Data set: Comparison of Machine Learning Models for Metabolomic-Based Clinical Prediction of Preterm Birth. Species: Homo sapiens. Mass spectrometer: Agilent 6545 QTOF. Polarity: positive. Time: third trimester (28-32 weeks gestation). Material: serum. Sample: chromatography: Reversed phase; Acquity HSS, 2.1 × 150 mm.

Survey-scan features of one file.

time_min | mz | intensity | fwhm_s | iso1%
13.10 | 406.328 | 2.5e3 | 8 | -
13.10 | 489.353 | 1.1e3 | 4 | 25
13.10 | 535.333 | 9.9e2 | 4 | -
13.10 | 677.340 | 6.7e2 | 3 | -
13.11 | 655.359 | 2.8e3 | 3 | 36
13.11 | 617.473 | 1.2e3 | 4 | 40
13.11 | 493.324 | 8.6e2 | 3 | -
13.11 | 543.400 | 8.0e2 | 4 | -
13.11 | 639.455 | 6.4e2 | 4 | -
13.11 | 90.976 | 1.7e3 | 4 | -
13.11 | 515.368 | 5.6e2 | 7 | -
13.12 | 535.396 | 3.4e3 | 3 | 29
13.12 | 589.442 | 1.6e3 | 3 | 26
13.12 | 557.378 | 1.3e3 | 3 | 36
13.12 | 140.068 | 1.3e3 | 6 | -
13.12 | 517.384 | 8.4e2 | 8 | -
13.12 | 541.384 | 8.4e2 | 4 | 37
13.12 | 613.442 | 6.1e2 | 5 | 42
13.12 | 539.367 | 5.9e2 | 5 | -
13.12 | 611.424 | 5.6e2 | 4 | -
13.12 | 565.383 | 5.4e2 | 3 | -
13.13 | 615.458 | 1.5e3 | 4 | -
13.13 | 463.374 | 8.1e2 | 3 | -
13.14 | 607.391 | 3.1e3 | 3 | 29
13.14 | 425.358 | 7.0e2 | 6 | -
13.14 | 675.377 | 6.6e2 | 3 | -
13.15 | 407.169 | 5.9e2 | 9 | -
13.16 | 380.208 | 3.9e3 | 9 | 19
13.17 | 339.182 | 1.2e3 | 10 | -
13.40 | 563.426 | 1.1e3 | 5 | 39
13.48 | 409.234 | 5.8e2 | 4 | -
13.85 | 284.910 | 1.7e3 | 43 | -
13.87 | 105.953 | 1.1e3 | 90 | -
13.95 | 365.135 | 1.4e3 | 102 | -
13.95 | 245.879 | 8.4e2 | 35 | -
13.98 | 633.148 | 5.2e2 | 3 | -
13.99 | 103.955 | 2.4e3 | 95 | -
14.07 | 341.197 | 8.2e2 | 5 | -
14.08 | 640.549 | 8.2e2 | 4 | 39
14.08 | 617.474 | 2.6e3 | 4 | 32
